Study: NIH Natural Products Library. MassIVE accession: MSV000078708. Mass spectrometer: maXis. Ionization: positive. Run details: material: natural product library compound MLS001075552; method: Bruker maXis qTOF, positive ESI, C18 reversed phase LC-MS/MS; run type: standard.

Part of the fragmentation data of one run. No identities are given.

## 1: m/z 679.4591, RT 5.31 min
212.0648  13, 243.1211  9, 273.1582  4, 291.1900  5, 331.2281  9, 334.9114  6, 355.2705  8, 393.7047  11, 406.2950  7, 408.0260  7, 419.1977  11, 494.5747  10, 500.3100  6, 502.1547  16, 503.1722  8, 505.4249  7, 508.1356  9, 508.1703  15, 508.2433  8, 512.1095  6, 517.9045  7, 522.1664  5, 524.1239  6, 532.1558  9, 540.1979  8, 544.1278  12, 553.1064  9, 553.8931  6, 577.0930  6, 603.3865  7, 606.2451  6, 607.3286  5, 610.5800  11, 669.2554  6, 677.4051  5, 679.4543  100

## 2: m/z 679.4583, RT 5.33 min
235.0889  9, 277.0472  8, 328.1349  14, 345.9168  16, 350.9286  18, 371.2477  18, 411.1681  14, 437.1992  19, 438.1944  12, 446.1168  12, 469.9819  12, 484.8194  9, 508.1706  34, 509.1504  11, 510.1748  11, 512.1458  20, 522.5897  15, 523.1222  8, 525.1408  16, 538.1553  11, 542.1335  17, 545.2708  11, 575.0774  19, 575.1108  11, 582.6001  14, 592.1509  10, 606.1425  9, 608.6834  10, 613.9243  9, 620.1487  14, 638.0398  14, 648.6867  14, 665.1635  14, 670.2757  11, 677.4262  18, 679.4601  100

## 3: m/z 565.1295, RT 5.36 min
150.1326  37, 158.9701  16, 164.1906  5, 244.9739  32, 265.8233  47, 289.0612  23, 291.1528  24, 297.0681  5, 300.0152  46, 318.7070  17, 322.8742  26, 329.0548  37, 334.8532  27, 350.1050  45, 351.9060  38, 374.8843  30, 400.4510  36, 408.4323  35, 410.0590  43, 413.7713  39, 418.8964  35, 436.9911  29, 437.1947  100, 437.7653  15, 438.2019  64, 439.2365  10, 479.5224  27, 520.2718  21, 522.1030  6, 522.1439  33, 535.9598  24, 540.2073  40, 545.3358  35, 563.3155  35, 563.3853  65

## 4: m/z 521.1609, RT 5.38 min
150.9629  36, 166.0410  45, 192.9850  50, 229.9235  35, 254.9618  31, 260.7433  31, 279.0417  42, 289.9009  13, 293.0815  17, 296.8691  30, 297.6961  8, 313.3730  5, 325.0630  31, 329.8351  25, 341.0182  27, 353.1990  54, 393.1718  45, 395.4839  51, 403.2359  23, 415.2584  19, 437.1997  100, 438.2026  26, 439.2031  35, 442.0022  41, 446.1881  36, 462.4633  5, 509.9076  50, 511.8799  11

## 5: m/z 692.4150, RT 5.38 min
132.1222  10, 135.0367  20, 179.1040  12, 265.9174  16, 280.9200  15, 291.9446  12, 330.1244  12, 351.9658  12, 383.8936  9, 395.0407  11, 397.3147  19, 407.8050  13, 407.9899  12, 437.1934  100, 438.1962  56, 438.2401  4, 439.1898  16, 443.2668  9, 462.7351  8, 464.1662  10, 465.1659  11, 485.4111  15, 488.9343  21, 500.4972  18, 503.7753  5, 531.8713  23, 551.9838  10, 552.1053  14, 564.9321  8, 569.4637  14, 577.1314  12, 590.8438  12, 616.7877  16, 618.9150  12, 673.1581  11, 690.3915  15

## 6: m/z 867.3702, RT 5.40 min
145.9625  9, 252.9794  8, 254.7267  6, 306.8591  7, 394.8074  5, 398.2516  7, 424.8362  7, 437.1979  6, 438.2110  7, 443.1370  7, 449.2492  7, 449.8365  5, 453.1668  100, 453.4276  9, 454.1695  29, 455.1717  15, 455.3920  6, 456.1653  8, 473.8819  7, 486.1833  7, 508.1538  8, 513.8588  8, 536.9188  7, 538.1277  10, 560.8571  6, 568.1110  9, 570.1194  7, 603.3820  8, 604.7272  7, 618.7766  7, 642.2093  6, 700.1688  10, 708.0750  9, 719.1445  10, 730.8540  6, 794.9559  7

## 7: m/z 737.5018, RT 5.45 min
140.9611  11, 213.1153  7, 237.1531  10, 255.1555  11, 272.9345  7, 300.8085  17, 300.8775  12, 307.1972  7, 317.9717  6, 325.8672  7, 331.1991  12, 338.9299  9, 365.0874  7, 398.9069  8, 405.0362  12, 445.2887  10, 450.0093  10, 458.7617  6, 474.7702  7, 489.1365  8, 514.8018  9, 559.6931  9, 565.1495  11, 576.7678  9, 583.0994  13, 620.5746  11, 623.4039  7, 673.1846  12, 677.3739  12, 686.6936  7, 693.9624  8, 702.0497  11, 705.1910  4, 726.7484  4, 727.9508  7, 737.5004  100

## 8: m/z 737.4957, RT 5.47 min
132.9815  7, 135.0043  7, 272.9116  5, 300.9225  9, 329.2425  8, 331.2101  6, 342.8363  5, 345.2063  6, 350.9694  7, 354.8918  5, 355.0192  7, 370.9715  9, 376.8792  8, 381.7790  4, 401.1801  6, 428.1490  5, 435.2826  5, 454.9332  5, 475.9680  6, 486.8109  4, 504.7674  7, 530.0414  7, 555.1915  7, 563.7501  5, 565.1450  7, 569.5016  6, 575.8984  5, 589.1130  6, 599.3550  5, 599.8083  8, 600.5933  7, 604.1006  4, 618.1031  6, 644.0817  6, 735.5910  5, 737.5007  100

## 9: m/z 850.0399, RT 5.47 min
218.0864  20, 221.9479  35, 288.9291  24, 306.8729  30, 372.8830  24, 394.9022  30, 412.4322  14, 431.9421  20, 435.1041  20, 437.2032  18, 466.9705  40, 479.0735  18, 484.8280  18, 529.1390  18, 531.3068  26, 534.8268  15, 534.9557  22, 543.9468  18, 547.8018  18, 580.0757  22, 658.8747  38, 661.8463  23, 667.0382  14, 679.2610  22, 680.6571  26, 695.4158  20, 719.4005  25, 720.8799  21, 740.2732  23, 743.9709  24, 757.8677  27, 758.0759  23, 791.0715  21, 795.2474  23, 808.0142  100, 829.6699  22

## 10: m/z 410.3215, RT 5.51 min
98.9913  48, 111.0847  41, 120.0852  35, 122.1068  26, 127.1571  43, 176.8813  43, 176.9422  49, 180.8609  46, 213.8394  28, 233.0698  25, 238.8603  22, 244.2271  25, 245.0646  47, 245.1238  43, 329.0185  20, 352.7090  16, 370.3544  10, 372.1683  51, 380.9471  42, 381.0597  28, 382.7790  24, 405.1524  31, 410.3269  100

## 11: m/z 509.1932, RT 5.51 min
123.0764  32, 135.0449  100, 136.0516  24, 137.0540  24, 146.0345  21, 161.0612  29, 162.0615  23, 189.0578  19, 225.0931  20, 227.1012  21, 231.9984  23, 236.9968  33, 269.1205  21, 270.1304  27, 279.1070  38, 280.1216  30, 288.8884  21, 294.9311  14, 297.1056  33, 305.0798  20, 332.8637  11, 335.9648  18, 339.7622  23, 342.9615  19, 345.1507  18, 370.9847  3, 378.2249  23, 392.9506  26, 405.2245  23, 412.0441  20, 417.4187  3, 506.3201  17, 507.3193  19

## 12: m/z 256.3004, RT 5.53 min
114.1260  12, 121.0644  16, 135.0829  31, 149.0177  16, 162.0768  13, 198.9248  20, 227.1013  22, 240.2404  23, 256.2990  100

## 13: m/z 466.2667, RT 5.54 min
153.1147  26, 169.0965  42, 242.0826  29, 250.0721  12, 250.1791  31, 251.1055  40, 260.0821  100, 261.1001  23, 274.9672  26, 281.2102  31, 294.8115  37, 304.1802  28, 324.1246  47, 336.1217  39, 341.1802  90, 342.1732  32, 343.1717  15, 401.1641  24, 417.7238  37, 463.2831  25

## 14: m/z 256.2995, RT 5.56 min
107.0854  26, 121.0666  24, 147.0411  41, 192.9629  35, 195.1088  19, 196.0022  21, 211.0950  20, 211.7549  3, 232.8573  33, 233.9033  3, 250.8755  16, 256.3016  100

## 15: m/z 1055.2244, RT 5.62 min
194.0177  9, 226.9844  8, 242.9971  10, 244.0096  8, 289.1052  9, 311.0724  12, 315.7611  9, 325.3538  8, 359.0848  8, 407.0699  8, 418.0536  9, 440.4596  8, 507.1253  8, 508.1404  10, 528.1080  11, 528.6586  9, 530.1561  9, 544.0909  15, 545.0863  9, 545.5813  9, 548.0889  9, 549.6529  8, 550.0170  8, 550.1008  100, 550.1822  10, 550.9929  10, 551.0960  25, 552.0952  61, 554.0840  8, 570.1147  8, 580.1148  14, 582.1110  18, 588.0944  11, 629.1572  8, 816.6450  8, 1036.1707  8

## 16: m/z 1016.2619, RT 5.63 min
131.0732  5, 154.0411  11, 155.0471  7, 156.0379  11, 166.0417  35, 167.0453  7, 168.0388  39, 169.0427  9, 186.0502  6, 189.0540  21, 190.0552  5, 212.0460  7, 266.0877  5, 267.1021  8, 268.1046  5, 279.0995  53, 280.1013  11, 281.1234  4, 307.0943  7, 308.0985  5, 382.0819  5, 428.0918  13, 429.0925  10, 430.0900  18, 431.0855  7, 431.1282  5, 460.1294  32, 461.1319  18, 462.1296  33, 463.1355  9, 488.1157  6, 506.1358  91, 507.1420  56, 508.1334  100, 509.1357  45, 510.1422  9

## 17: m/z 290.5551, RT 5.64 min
118.0178  83, 125.0183  53, 127.0202  86, 129.0109  100, 132.0123  65, 133.0571  65, 138.0648  18, 140.9185  67, 146.0326  35, 150.0216  97, 164.0209  76, 166.0383  71, 168.0402  80, 170.0944  53, 178.0400  58, 180.0400  24, 191.8887  47, 197.0064  67, 203.0018  73, 210.9821  59, 242.0113  50, 264.7986  8, 272.2181  67, 276.0143  36, 280.9899  70

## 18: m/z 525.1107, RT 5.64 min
108.9303  18, 122.9638  22, 125.0138  23, 131.0725  21, 140.0315  17, 154.9777  21, 155.8958  18, 158.0128  19, 160.0559  25, 166.0409  67, 168.0367  39, 188.0482  19, 189.0553  100, 193.0871  17, 194.0425  17, 223.1146  18, 239.1741  16, 251.1054  25, 279.1042  17, 280.0989  17, 347.0934  41, 355.0490  16, 358.0406  16, 365.0607  16, 375.0934  20, 396.1647  17, 407.0615  16, 428.1095  20, 431.0765  18, 455.0688  16, 460.1193  21, 461.1306  21, 462.1243  16, 480.1236  23, 497.9798  18, 506.1309  32

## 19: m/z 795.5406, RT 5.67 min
107.9666  9, 160.8401  1, 233.2613  2, 248.8964  9, 323.1460  5, 323.1711  6, 357.1488  7, 357.8902  7, 395.9194  8, 409.8735  7, 415.0921  7, 430.9665  5, 437.2282  3, 443.1201  9, 449.8322  6, 506.8355  4, 513.6692  8, 524.5889  6, 525.0804  5, 526.3181  4, 590.8873  6, 629.9861  5, 642.0477  9, 656.2455  6, 658.1648  9, 662.2867  7, 685.2552  8, 721.1580  6, 788.0124  4, 788.2079  2, 789.3762  6, 795.5433  100

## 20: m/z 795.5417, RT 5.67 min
107.9683  7, 127.0360  6, 135.0136  8, 136.9516  5, 177.0880  7, 265.1131  8, 276.2361  5, 278.8689  6, 285.1189  5, 303.1260  9, 317.2022  7, 323.1497  6, 324.8227  5, 329.2498  6, 371.1479  6, 408.3036  5, 409.2131  6, 431.1071  6, 450.8079  6, 452.8090  6, 482.7094  6, 485.1832  7, 490.1674  6, 493.1463  6, 520.6987  7, 526.7612  6, 533.8057  8, 542.8196  6, 552.1101  5, 573.1317  8, 629.0674  7, 648.9604  6, 714.1148  6, 721.3185  7, 732.0867  6, 795.5417  100

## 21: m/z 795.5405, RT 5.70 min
97.9170  6, 195.1142  7, 220.8935  8, 353.0045  6, 389.2429  7, 394.8705  8, 394.9101  7, 403.0320  7, 426.0348  6, 435.8807  7, 442.9399  6, 456.2076  6, 459.3205  7, 463.8231  6, 464.1232  6, 495.2256  5, 520.8029  5, 538.1136  6, 544.8570  6, 555.9608  9, 566.8022  6, 603.7239  9, 627.1467  6, 637.6625  6, 659.3498  6, 680.8596  7, 683.6669  8, 704.1180  8, 712.4720  7, 723.6935  6, 724.9683  8, 725.3275  7, 739.2446  6, 758.4595  6, 772.9273  6, 795.5402  100

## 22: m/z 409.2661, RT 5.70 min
137.0937  74, 149.1124  38, 176.0327  100, 227.9058  70, 274.1757  62, 369.1910  9

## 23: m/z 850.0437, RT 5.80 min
133.9817  39, 226.9572  25, 232.9360  29, 235.9622  40, 276.9774  44, 288.9290  43, 334.1468  32, 342.8840  32, 344.8586  37, 361.9112  32, 367.1515  32, 405.2404  42, 412.8362  41, 417.2804  34, 428.8739  29, 431.9543  37, 511.0423  34, 511.8931  26, 551.2588  38, 564.9648  27, 596.7361  24, 598.7798  29, 630.9752  34, 634.0687  38, 665.1937  40, 675.9707  25, 676.0069  55, 683.9372  33, 715.6894  26, 766.2460  24, 777.2490  31, 787.0344  24, 807.9814  100, 808.0080  84, 808.7178  30, 808.9839  24

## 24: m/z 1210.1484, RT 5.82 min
95.0994  17, 170.0555  10, 173.0772  19, 233.0943  19, 289.1570  100, 290.1593  11, 298.9404  9, 316.2031  22, 342.9467  11, 359.2204  23, 390.1425  13, 454.1310  12, 545.0287  14, 594.3901  16, 604.8784  12, 689.0112  12, 711.6697  23, 741.9525  10, 761.6692  11, 764.6932  13, 771.3066  16, 771.7101  9, 777.4988  13, 789.7841  12, 808.6217  16, 828.8785  18, 943.9708  11, 944.0334  13, 944.9816  9, 975.3420  18, 1004.4028  19, 1017.1912  11, 1068.0216  13, 1069.6418  9, 1087.8143  16, 1183.0602  12

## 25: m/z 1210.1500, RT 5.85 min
123.0302  11, 135.9820  15, 233.0756  21, 233.9215  20, 264.9771  19, 287.1960  18, 289.1499  100, 290.1503  17, 291.1630  41, 291.2208  19, 307.1765  15, 360.1757  19, 515.2720  13, 585.2068  18, 603.9639  21, 639.1262  16, 703.7758  13, 775.8964  13, 797.7136  17, 799.7892  12, 827.2928  15, 834.7746  13, 842.6251  15, 844.6080  20, 884.2628  20, 913.0139  13, 916.9211  21, 939.8561  18, 943.9976  20, 944.2606  17, 979.6614  18, 981.8492  19, 987.9392  12, 998.4832  23, 1057.8026  12, 1059.6030  18

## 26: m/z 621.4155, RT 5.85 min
121.0666  30, 145.0526  15, 241.9411  25, 244.0034  32, 280.1067  27, 309.1331  24, 310.9940  24, 311.2995  22, 321.1956  18, 348.1340  25, 358.1803  10, 359.8207  18, 403.9997  12, 413.8321  23, 438.8529  20, 439.3242  14, 469.2185  26, 473.2323  13, 488.9652  26, 493.1115  32, 539.1255  16, 573.1174  22, 618.4102  23, 619.3807  17, 619.4154  18, 621.4233  100

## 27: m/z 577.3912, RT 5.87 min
128.9591  20, 158.9602  26, 257.8750  21, 277.2328  29, 289.1493  23, 309.1717  21, 336.0309  26, 343.1573  27, 359.7605  21, 360.3496  7, 360.8296  6, 375.1235  24, 393.2549  29, 401.9582  29, 408.3119  28, 429.7240  4, 499.2649  26, 503.1772  17, 525.2824  30, 570.3289  15, 575.4261  22, 577.3951  100

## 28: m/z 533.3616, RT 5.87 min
135.0645  15, 173.0772  11, 183.1165  23, 223.1179  9, 226.9517  17, 279.9370  19, 282.8986  20, 301.1680  11, 319.8238  12, 329.9836  18, 346.9431  16, 371.2478  9, 393.2234  14, 461.2082  12, 474.9182  10, 487.9317  9, 497.2523  18, 501.1790  7, 524.3112  13, 528.8236  16, 531.3944  12, 533.3694  100

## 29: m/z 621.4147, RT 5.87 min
133.9842  71, 179.0801  100, 181.9441  60, 194.9282  79, 207.0603  83, 216.9359  52, 229.9448  73, 232.9759  90, 246.9754  83, 256.0118  69, 293.1363  81, 297.2020  62, 305.1532  69, 335.0683  69, 351.8764  40, 351.9212  65, 353.1918  56, 359.0322  44, 362.8893  52, 365.8222  23, 370.9143  56, 371.1673  56, 399.8103  48, 428.7838  67, 462.9281  54, 469.8742  46, 471.1478  48, 472.8299  75, 487.1143  75, 501.8209  75, 514.7934  54, 560.1317  48, 619.4454  58

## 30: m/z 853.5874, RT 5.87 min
213.0138  32, 214.9646  28, 226.9426  34, 298.9064  56, 329.9619  37, 339.9314  32, 359.9606  35, 422.9351  38, 431.9384  33, 442.7560  35, 493.4295  32, 509.9054  33, 512.0740  20, 522.9085  30, 541.7446  30, 543.9658  27, 566.4047  36, 574.9583  34, 590.7571  31, 594.3521  40, 623.7228  24, 649.9803  24, 670.9718  28, 675.9768  26, 681.7590  44, 693.9633  32, 705.2500  27, 706.8260  24, 723.9940  18, 743.9879  44, 764.4466  18, 774.3120  23, 780.8165  42, 808.0121  100, 808.9767  28, 809.0131  39
